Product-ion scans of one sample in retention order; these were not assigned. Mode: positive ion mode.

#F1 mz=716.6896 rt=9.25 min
(59.064,11), (88.114,2), (166.095,1), (369.337,1), (369.356,2), (370.359,3), (385.007,3), (460.347,1), (601.519,2), (698.698,1), (699.488,2), (699.587,1), (716.690,100)

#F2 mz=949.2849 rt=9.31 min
(59.064,4), (931.771,1), (949.281,100)

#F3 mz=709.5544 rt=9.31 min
(243.213,3), (305.246,4), (341.210,6), (367.336,13), (368.340,20), (369.352,74), (370.356,100), (674.594,79), (709.553,86)

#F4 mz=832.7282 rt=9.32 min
(88.114,29), (313.272,4), (521.456,100), (523.474,15), (547.464,6), (549.487,29), (559.437,4), (573.488,11), (575.504,32), (577.516,6), (601.516,15), (603.535,12), (815.639,6), (815.677,23)

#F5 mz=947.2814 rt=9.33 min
(59.064,4), (603.524,2), (625.541,1), (664.504,4), (665.503,2), (881.786,2), (929.772,2), (947.283,100)

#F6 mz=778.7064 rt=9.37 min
(88.114,10), (116.144,8), (221.049,4), (237.048,1), (461.293,1), (473.329,5), (479.403,1), (480.409,1), (481.411,1), (491.341,1), (725.616,2), (743.621,23), (761.638,5), (778.695,100)

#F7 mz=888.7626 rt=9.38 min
(277.216,14), (551.500,6), (569.456,3), (575.500,5), (577.517,34), (589.479,41), (591.495,7), (597.491,4), (601.518,4), (615.496,56), (853.725,11), (871.734,100), (888.757,79)

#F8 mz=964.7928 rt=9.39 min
(309.222,5), (601.520,5), (603.533,47), (625.521,3), (627.531,6), (645.485,4), (647.499,8), (649.519,2), (929.757,66), (947.771,5), (964.789,100)

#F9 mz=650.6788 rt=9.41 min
(88.116,2), (264.266,2), (268.298,4), (282.314,6), (286.312,2), (296.327,4), (354.377,1), (368.390,2), (382.405,2), (563.401,3), (615.632,2), (632.664,20), (633.648,11), (650.677,100)

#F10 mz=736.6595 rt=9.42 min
(74.099,7), (369.346,2), (370.351,2), (398.382,2), (399.389,2), (431.281,6), (437.376,2), (463.374,4), (551.502,7), (577.522,2), (701.573,13), (701.627,5), (701.707,2), (736.652,100)

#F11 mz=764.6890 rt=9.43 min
(102.128,10), (465.393,43), (467.411,16), (491.408,6), (493.424,100), (519.440,33), (521.455,43), (547.471,86), (575.504,20), (579.533,9), (747.641,3)

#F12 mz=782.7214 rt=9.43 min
(59.065,1), (88.113,23), (184.074,6), (495.441,1), (502.505,1), (523.471,2), (551.502,10), (579.533,1), (723.493,1), (747.637,1), (765.662,2), (782.715,100)

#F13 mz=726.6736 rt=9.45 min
(88.113,8), (211.205,1), (439.368,1), (439.383,1), (453.391,5), (467.409,10), (481.426,13), (495.438,2), (509.454,15), (523.458,1), (523.485,1), (537.485,3), (691.624,1), (726.663,100)

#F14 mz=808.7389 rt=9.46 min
(88.114,27), (521.450,2), (523.470,2), (535.443,2), (549.486,7), (551.507,1), (577.517,32), (791.668,2), (808.729,100)

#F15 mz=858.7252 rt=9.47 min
(88.113,4), (547.467,6), (549.484,13), (573.485,3), (574.486,3), (575.501,4), (577.516,2), (580.534,3), (599.507,2), (602.519,3), (793.555,2), (840.747,2), (841.688,6), (858.737,100)

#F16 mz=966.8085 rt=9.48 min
(309.221,2), (577.514,5), (603.529,40), (605.548,16), (629.550,9), (631.565,3), (647.503,4), (649.514,6), (931.769,72), (948.805,2), (966.802,100)

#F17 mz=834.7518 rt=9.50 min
(88.114,38), (521.456,2), (547.471,3), (549.488,5), (575.502,30), (577.515,3), (603.532,15), (817.686,2), (834.745,100)

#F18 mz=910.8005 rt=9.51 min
(599.502,100), (601.518,57), (613.479,8), (875.712,4), (893.720,35)

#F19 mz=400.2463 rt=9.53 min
(88.114,100), (271.150,5), (271.169,3), (339.971,3), (365.334,3), (382.328,3), (383.220,3), (383.265,13), (400.249,82)

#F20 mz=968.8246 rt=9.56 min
(577.519,3), (603.533,12), (605.544,11), (607.554,4), (631.562,4), (649.518,8), (651.533,18), (933.788,100), (968.823,78)

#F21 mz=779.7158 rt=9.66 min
(479.408,28), (480.410,33), (481.424,62), (482.427,100), (505.425,25), (506.426,42), (519.436,26), (520.443,65), (534.461,21), (561.486,23), (562.491,77), (576.505,40), (590.522,26), (744.626,48)

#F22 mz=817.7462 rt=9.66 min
(517.425,21), (518.428,37), (519.440,44), (520.444,74), (521.457,56), (522.460,100), (544.443,29), (546.459,34), (572.476,33), (574.491,32), (599.502,25), (600.507,75), (602.522,22), (800.684,75)

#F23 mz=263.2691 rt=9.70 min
(86.098,11), (132.138,100), (143.054,3), (203.108,6), (263.267,26)

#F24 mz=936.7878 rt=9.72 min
(88.113,12), (339.292,6), (601.510,4), (615.494,9), (617.522,4), (623.501,10), (625.517,100), (627.535,15), (637.484,4), (649.518,7), (654.534,3), (772.649,8), (919.631,4), (919.737,55)

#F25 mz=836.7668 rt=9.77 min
(88.114,31), (523.469,4), (549.486,6), (551.504,6), (563.467,1), (575.506,1), (577.516,19), (605.547,3), (819.703,2), (836.760,100)

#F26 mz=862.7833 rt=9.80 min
(88.114,48), (549.486,8), (575.503,27), (577.516,15), (589.480,2), (603.533,13), (845.716,4), (862.774,100)

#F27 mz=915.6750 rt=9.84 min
(88.113,11), (89.117,1), (522.463,1), (578.522,1), (580.518,1), (599.498,1), (600.504,1), (601.519,2), (602.520,2), (604.553,1), (880.736,1), (897.845,1), (898.756,1), (915.681,100)

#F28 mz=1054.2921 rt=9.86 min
(184.073,1), (207.030,1), (221.085,3), (281.052,5), (295.103,1), (341.020,2), (355.070,11), (415.038,1), (429.088,6), (503.106,6), (577.127,2), (1037.244,1), (1037.272,1), (1054.293,100)

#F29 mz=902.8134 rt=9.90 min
(74.098,3), (88.114,2), (102.129,15), (575.500,1), (577.513,1), (601.521,2), (884.830,1), (885.701,2), (885.789,1), (902.806,100)

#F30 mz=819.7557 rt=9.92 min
(520.442,32), (521.456,28), (522.459,50), (523.470,56), (524.474,100), (545.455,43), (546.459,90), (548.474,26), (573.486,29), (574.490,70), (576.506,37), (578.520,29), (602.521,23), (802.698,40)

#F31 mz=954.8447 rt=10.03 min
(74.099,1), (88.113,3), (102.128,18), (954.841,100)

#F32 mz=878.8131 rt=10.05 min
(74.099,4), (75.101,1), (88.113,1), (102.129,19), (575.497,1), (576.511,1), (577.516,2), (591.528,1), (598.599,1), (861.699,1), (878.808,100)

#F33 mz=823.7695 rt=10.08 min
(522.455,28), (523.463,57), (524.471,84), (525.476,88), (526.480,59), (547.471,14), (548.474,50), (549.477,100), (550.482,92), (551.493,26), (552.497,22), (576.503,34), (577.507,69), (578.514,71)

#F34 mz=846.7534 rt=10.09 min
(245.226,4), (263.236,14), (313.273,4), (547.468,83), (549.484,100), (573.483,91), (575.498,85), (577.514,6), (601.514,88), (603.528,10), (811.714,9), (829.723,56), (844.039,7), (846.748,80)

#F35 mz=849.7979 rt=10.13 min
(548.473,29), (549.479,61), (550.487,88), (551.494,93), (552.498,78), (574.490,42), (575.494,89), (576.499,100), (577.509,57), (578.512,55), (602.520,18), (603.524,43), (604.527,44), (832.735,43)

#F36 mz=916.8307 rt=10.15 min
(59.064,1), (88.114,24), (601.519,1), (603.532,7), (605.549,23), (615.493,1), (617.511,1), (899.765,5), (916.822,100)

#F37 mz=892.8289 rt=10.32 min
(59.063,1), (88.113,14), (575.400,1), (575.506,1), (577.524,3), (578.531,1), (579.531,2), (605.546,1), (827.679,1), (857.684,1), (857.720,2), (875.745,1), (889.954,1), (892.826,100)

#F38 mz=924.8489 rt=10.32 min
(203.179,7), (269.227,8), (287.238,13), (313.255,10), (339.290,16), (575.503,9), (577.518,42), (601.518,15), (603.533,100), (623.502,11), (625.517,79), (627.534,18), (651.534,45), (907.773,61)

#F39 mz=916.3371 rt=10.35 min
(610.873,11), (611.877,75), (612.884,70), (613.890,35), (614.894,4), (916.337,100)

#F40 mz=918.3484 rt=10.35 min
(611.892,3), (612.885,30), (613.890,100), (614.898,30), (918.348,88)

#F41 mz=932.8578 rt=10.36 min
(74.099,5), (88.113,2), (102.129,14), (914.859,1), (929.852,1), (932.852,100)

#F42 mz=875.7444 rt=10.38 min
(263.237,7), (313.275,5), (574.491,8), (575.500,68), (576.504,90), (577.516,65), (578.519,86), (601.516,69), (602.520,100), (603.535,10), (604.535,23), (840.750,8), (858.760,48), (872.976,5)

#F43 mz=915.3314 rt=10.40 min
(609.866,5), (610.872,46), (611.879,48), (612.885,31), (613.891,12), (614.895,1), (915.331,100)

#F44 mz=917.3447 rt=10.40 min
(611.880,11), (612.884,79), (613.891,57), (614.895,7), (917.343,100)

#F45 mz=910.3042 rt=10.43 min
(599.505,7), (601.515,11), (603.530,14), (605.548,6), (605.837,11), (606.847,16), (607.866,8), (608.860,11), (609.865,11), (610.874,7), (612.886,4), (627.530,6), (900.803,5), (910.300,100)

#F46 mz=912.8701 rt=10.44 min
(203.181,4), (264.269,12), (269.226,4), (287.237,7), (565.519,5), (591.534,66), (613.519,17), (614.625,16), (615.535,5), (625.519,16), (627.536,5), (630.619,6), (894.863,100), (895.775,18)

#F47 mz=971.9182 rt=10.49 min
(88.114,51), (89.116,4), (369.352,4), (672.550,6), (846.554,12), (855.712,5), (894.640,4), (954.689,7), (954.819,100), (954.891,4)

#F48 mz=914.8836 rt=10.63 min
(264.269,15), (591.539,12), (593.550,57), (601.518,24), (603.535,10), (613.518,18), (614.624,15), (615.537,26), (617.551,21), (627.537,18), (630.617,31), (632.634,24), (896.879,100), (897.789,16)

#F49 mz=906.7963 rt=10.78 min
(576.506,4), (577.517,29), (578.521,7), (579.523,6), (603.534,26), (604.536,73), (605.541,91), (606.551,88), (607.556,100), (608.569,14), (609.571,16), (632.569,9), (633.577,30), (889.811,10)

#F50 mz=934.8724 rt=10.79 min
(74.099,2), (603.539,2), (604.533,6), (605.536,8), (606.545,2), (632.560,2), (633.574,5), (634.581,11), (635.584,11), (636.586,2), (649.510,1), (917.824,1), (917.864,1), (934.864,100)

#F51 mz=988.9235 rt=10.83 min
(88.113,5), (102.128,15), (604.516,1), (643.594,1), (871.761,1), (872.777,1), (970.908,1), (971.713,1), (971.748,1), (971.816,1), (971.837,1), (971.857,2), (971.880,1), (988.916,100)

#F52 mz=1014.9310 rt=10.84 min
(88.110,2), (102.129,15), (116.141,1), (166.129,1), (579.518,3), (866.772,2), (866.814,14), (871.775,7), (871.803,2), (872.751,5), (954.763,2), (962.016,1), (1014.939,100)

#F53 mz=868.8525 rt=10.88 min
(579.533,29), (580.537,92), (581.540,100)

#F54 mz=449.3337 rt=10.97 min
(59.064,50), (88.115,5), (366.213,15), (449.338,100)

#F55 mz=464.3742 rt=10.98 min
(74.098,71), (88.114,7), (147.067,3), (207.026,3), (343.014,12), (429.372,4), (431.082,3), (447.089,4), (447.125,4), (447.390,3), (464.373,100)

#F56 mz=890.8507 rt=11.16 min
(575.500,7), (577.516,2), (589.552,13), (591.568,61), (593.582,41), (603.531,9), (605.546,4), (617.584,40), (619.601,6), (645.614,7), (873.820,11), (890.843,100)

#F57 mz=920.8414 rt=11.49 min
(369.351,8), (623.574,83), (647.576,16), (920.841,100)

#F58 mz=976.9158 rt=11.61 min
(577.517,13), (591.534,3), (605.550,8), (675.627,9), (677.643,20), (689.644,3), (703.657,14), (959.899,1), (976.924,100)

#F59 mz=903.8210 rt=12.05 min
(601.520,4), (602.521,6), (603.533,17), (604.538,33), (605.548,2), (606.552,4), (630.559,1), (886.792,3), (886.935,3), (903.814,100)

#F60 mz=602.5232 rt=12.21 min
(88.113,41), (602.516,100)

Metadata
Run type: pooled QC
Dataset: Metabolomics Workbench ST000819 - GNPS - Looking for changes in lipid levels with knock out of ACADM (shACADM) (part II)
